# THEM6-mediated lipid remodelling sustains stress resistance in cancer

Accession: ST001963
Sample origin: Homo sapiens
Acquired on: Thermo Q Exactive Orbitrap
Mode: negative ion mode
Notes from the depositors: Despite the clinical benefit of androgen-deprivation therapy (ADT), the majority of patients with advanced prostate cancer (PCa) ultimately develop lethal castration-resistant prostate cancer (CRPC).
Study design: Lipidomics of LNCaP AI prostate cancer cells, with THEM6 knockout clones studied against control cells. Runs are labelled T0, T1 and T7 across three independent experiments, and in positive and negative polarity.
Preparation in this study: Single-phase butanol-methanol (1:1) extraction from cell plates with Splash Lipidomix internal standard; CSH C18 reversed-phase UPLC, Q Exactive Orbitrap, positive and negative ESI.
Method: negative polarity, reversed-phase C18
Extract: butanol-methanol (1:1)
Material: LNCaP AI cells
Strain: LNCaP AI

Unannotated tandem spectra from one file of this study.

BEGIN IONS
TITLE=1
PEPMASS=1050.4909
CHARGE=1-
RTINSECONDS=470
78.9588 34
96.9697 100
102.1210 3
151.8447 2
176.9365 18
194.9467 26
217.0991 2
314.1233 3
505.5587 3
544.4942 3
622.0814 3
641.4026 3
646.0547 3
854.5426 10
END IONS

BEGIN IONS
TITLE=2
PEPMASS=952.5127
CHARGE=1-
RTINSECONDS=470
78.9588 30
96.9697 100
176.9358 22
194.9466 14
END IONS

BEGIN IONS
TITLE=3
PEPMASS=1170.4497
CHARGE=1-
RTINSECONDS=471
93.8886 4
96.9695 42
176.9359 6
198.9184 58
216.9285 100
240.9716 5
255.2025 4
314.9058 10
515.9936 5
541.6663 5
549.1582 5
725.3820 4
795.4670 5
END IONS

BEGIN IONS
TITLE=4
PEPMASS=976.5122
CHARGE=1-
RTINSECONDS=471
77.9183 6
78.9586 34
96.9433 7
96.9696 100
176.9348 7
194.9465 11
198.9170 7
270.0540 7
348.3443 7
812.9754 7
896.9483 9
END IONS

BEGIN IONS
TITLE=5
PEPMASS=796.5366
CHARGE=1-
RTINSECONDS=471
78.9588 29
96.9605 13
96.9696 100
END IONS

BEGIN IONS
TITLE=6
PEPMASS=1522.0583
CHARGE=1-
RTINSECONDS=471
131.8507 4
152.9947 4
166.4782 4
255.2345 7
269.4578 5
270.4821 4
281.2487 100
355.6880 4
380.4047 4
534.5137 5
747.5214 23
773.5336 36
1462.3992 6
END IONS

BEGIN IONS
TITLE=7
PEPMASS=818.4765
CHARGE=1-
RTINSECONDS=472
180.0867 11
301.2163 100
409.0369 12
502.9589 12
542.6252 14
720.5004 15
END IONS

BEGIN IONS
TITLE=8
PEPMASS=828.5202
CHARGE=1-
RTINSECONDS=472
78.9587 28
96.9696 100
255.2339 2
END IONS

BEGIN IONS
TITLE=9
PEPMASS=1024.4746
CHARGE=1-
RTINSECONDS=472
78.9587 36
96.9696 100
176.9362 30
194.9467 21
287.2893 2
371.7523 3
531.0251 2
589.8248 2
766.7704 2
799.2947 2
828.5212 12
913.0480 3
END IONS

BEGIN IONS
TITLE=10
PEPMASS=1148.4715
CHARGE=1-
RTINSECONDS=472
82.0843 12
91.9846 10
96.9698 100
176.9361 51
194.9468 65
285.0286 10
311.9801 11
586.8318 12
656.9558 12
685.2955 13
775.2270 14
854.5322 25
END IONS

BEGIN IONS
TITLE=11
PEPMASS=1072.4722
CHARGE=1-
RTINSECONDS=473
78.9403 3
78.9587 22
96.9696 39
142.0181 4
198.9181 49
216.9282 100
494.7450 4
587.4661 4
869.5688 5
919.3770 5
END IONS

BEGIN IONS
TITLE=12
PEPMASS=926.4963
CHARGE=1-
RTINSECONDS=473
78.9587 22
96.9696 100
176.9359 17
194.9466 13
END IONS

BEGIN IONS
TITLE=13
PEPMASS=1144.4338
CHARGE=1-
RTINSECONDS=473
96.9696 34
176.9358 5
194.9471 5
198.9182 55
216.9285 100
314.9051 12
369.4427 3
542.3694 3
727.3194 3
END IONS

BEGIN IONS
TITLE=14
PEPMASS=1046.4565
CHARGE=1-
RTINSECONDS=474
74.9128 2
78.9587 25
96.9696 48
100.0278 2
149.0468 3
176.9356 5
198.9180 72
216.9084 4
216.9286 100
314.9038 3
804.7896 3
834.1352 3
END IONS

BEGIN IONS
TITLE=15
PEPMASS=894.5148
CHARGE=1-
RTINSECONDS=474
78.9588 16
87.8763 3
96.9696 100
118.8584 3
148.1332 3
176.9362 23
194.9468 16
391.0629 4
433.3894 4
541.3854 5
728.8454 4
END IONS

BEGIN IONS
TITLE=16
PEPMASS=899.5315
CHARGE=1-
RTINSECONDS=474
67.0020 3
78.9587 24
84.0088 3
96.9696 100
176.9355 5
190.7928 3
194.9473 6
241.0117 19
283.2664 5
295.2650 15
305.2473 13
306.2499 4
317.2475 5
328.0587 3
338.0473 4
409.9555 3
602.4365 4
689.5604 12
801.5545 15
END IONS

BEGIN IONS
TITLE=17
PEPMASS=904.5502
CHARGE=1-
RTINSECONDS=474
78.9587 31
96.9696 100
106.9295 5
619.7467 6
698.8259 6
772.2386 5
774.0298 6
END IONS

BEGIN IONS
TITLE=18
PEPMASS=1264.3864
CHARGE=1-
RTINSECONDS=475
96.9689 11
186.9990 8
198.9180 39
216.9285 39
223.2809 8
300.8668 75
318.8763 100
336.8875 90
382.3272 10
END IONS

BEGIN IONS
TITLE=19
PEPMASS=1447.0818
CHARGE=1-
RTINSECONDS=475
255.2328 45
281.2498 100
747.5225 98
987.1434 15
995.6017 14
END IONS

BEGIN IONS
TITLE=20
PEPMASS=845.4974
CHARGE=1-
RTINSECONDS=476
96.9601 3
112.9855 12
152.9956 6
189.7817 3
235.0852 3
241.0117 14
253.2161 7
255.2332 43
281.2488 100
281.2797 4
301.2184 3
305.2494 20
377.2446 14
395.2495 3
416.1971 3
479.4801 3
747.3972 3
747.5211 63
748.5223 4
END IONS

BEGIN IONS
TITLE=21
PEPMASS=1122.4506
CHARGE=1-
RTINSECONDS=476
78.9588 36
89.9221 4
96.9696 100
176.9361 24
193.1278 5
194.9467 44
198.9177 5
216.9280 8
241.9540 5
541.7794 5
828.5193 32
END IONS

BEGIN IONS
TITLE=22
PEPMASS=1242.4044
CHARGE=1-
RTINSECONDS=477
96.9695 30
137.1537 4
155.1113 4
176.9349 5
187.1876 5
194.9467 7
198.9179 45
216.9285 100
314.9055 24
351.7613 4
535.8015 5
722.4316 5
762.3427 5
END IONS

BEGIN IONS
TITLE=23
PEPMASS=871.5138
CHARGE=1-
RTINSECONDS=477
96.9602 8
152.9960 6
171.0065 3
241.0121 3
281.2488 100
282.2522 2
305.2487 5
307.2651 2
403.2606 4
417.2402 3
491.2778 2
773.5365 36
774.5419 3
END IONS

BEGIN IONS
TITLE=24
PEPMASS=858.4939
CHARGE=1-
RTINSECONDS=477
78.9586 10
84.0453 9
96.9707 8
152.9963 48
253.2179 42
283.2639 100
345.9928 9
419.2578 55
437.2712 12
472.4094 10
673.4837 47
760.5060 21
END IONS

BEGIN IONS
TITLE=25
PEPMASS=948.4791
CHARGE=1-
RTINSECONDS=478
67.0315 8
78.9586 40
96.9696 100
198.9184 84
216.9288 64
391.4294 12
508.8612 9
END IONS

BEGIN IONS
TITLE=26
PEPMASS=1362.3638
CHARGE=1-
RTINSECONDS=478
162.2122 12
198.9177 23
216.9297 19
300.8660 57
318.8767 83
336.8874 100
745.8233 14
777.5394 14
END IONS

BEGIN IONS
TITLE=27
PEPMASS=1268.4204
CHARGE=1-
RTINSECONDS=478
93.9744 7
96.9697 31
108.8463 7
109.1389 7
198.2144 9
198.9185 61
216.9290 100
224.9247 6
314.9055 27
375.0393 8
528.1886 7
563.0763 7
1187.1021 9
END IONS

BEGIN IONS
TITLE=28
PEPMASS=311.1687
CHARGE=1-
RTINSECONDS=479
89.9523 1
183.0125 2
266.2204 1
311.1692 100
END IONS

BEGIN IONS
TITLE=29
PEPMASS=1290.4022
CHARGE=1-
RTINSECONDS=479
96.9699 7
135.9180 7
198.9170 13
216.9285 34
300.8663 90
318.8759 100
336.8884 86
410.2859 8
421.2769 8
497.7583 8
532.0368 9
547.0092 8
597.4075 8
667.8894 8
782.2035 9
953.0243 9
953.2393 10
978.5078 10
980.7051 11
1203.6799 9
END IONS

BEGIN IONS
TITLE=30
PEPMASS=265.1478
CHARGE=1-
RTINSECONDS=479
62.0355 1
96.9601 30
208.9231 1
265.1479 100
END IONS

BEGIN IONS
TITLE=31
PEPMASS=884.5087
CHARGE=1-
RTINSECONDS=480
65.0809 8
78.9586 9
125.9445 9
135.0223 11
152.9959 81
253.2181 11
279.2324 15
281.2491 48
283.2636 100
417.2409 11
419.2593 31
503.1537 11
614.4431 11
699.5022 62
717.8075 11
786.5273 47
END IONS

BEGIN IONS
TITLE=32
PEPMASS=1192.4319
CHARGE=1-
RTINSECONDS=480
96.9699 9
109.0110 8
109.9325 8
167.1572 9
198.9184 35
216.9279 60
222.0872 9
260.7167 9
300.8655 100
318.8765 92
336.8871 51
433.4300 9
512.2109 9
539.7205 9
852.8920 10
904.9982 10
956.2122 10
971.6841 10
END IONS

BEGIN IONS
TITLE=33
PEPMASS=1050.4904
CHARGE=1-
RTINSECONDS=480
78.9587 32
96.9696 100
176.9360 27
194.9466 24
854.5370 16
END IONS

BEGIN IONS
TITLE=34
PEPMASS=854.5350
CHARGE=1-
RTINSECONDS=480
78.9587 27
96.9696 100
END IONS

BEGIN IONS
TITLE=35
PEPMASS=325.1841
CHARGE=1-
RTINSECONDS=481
91.3164 4
183.0118 2
309.3311 1
325.1846 100
END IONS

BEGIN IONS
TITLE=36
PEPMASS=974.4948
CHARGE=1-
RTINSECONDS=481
78.9586 31
96.9696 90
123.8969 7
188.8825 8
198.9179 100
216.9285 73
218.1593 7
251.2686 7
339.2233 8
END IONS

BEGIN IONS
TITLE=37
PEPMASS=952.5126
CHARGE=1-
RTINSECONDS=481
78.9587 26
96.9696 100
176.9361 15
194.9465 11
854.5319 3
END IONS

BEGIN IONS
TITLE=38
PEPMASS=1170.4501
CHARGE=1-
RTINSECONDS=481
96.9696 27
176.9359 7
198.9182 50
216.9285 100
278.8821 2
314.9058 15
371.7235 2
655.4011 2
1103.2098 2
END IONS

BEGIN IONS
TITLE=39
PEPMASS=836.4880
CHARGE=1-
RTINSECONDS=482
78.9588 4
96.9696 3
140.0121 4
152.9959 9
241.0087 2
255.2330 50
259.2426 8
281.2463 3
283.2636 16
303.2333 100
314.3898 2
419.2509 3
452.2813 7
738.5104 27
762.0384 2
END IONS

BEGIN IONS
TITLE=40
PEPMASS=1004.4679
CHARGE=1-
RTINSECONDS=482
71.1058 19
87.9178 21
96.9698 21
110.0759 23
128.0138 26
129.8266 28
152.9958 36
266.9836 24
281.2463 30
283.2639 100
444.8983 29
469.8472 27
786.5266 38
808.5087 98
819.2326 31
END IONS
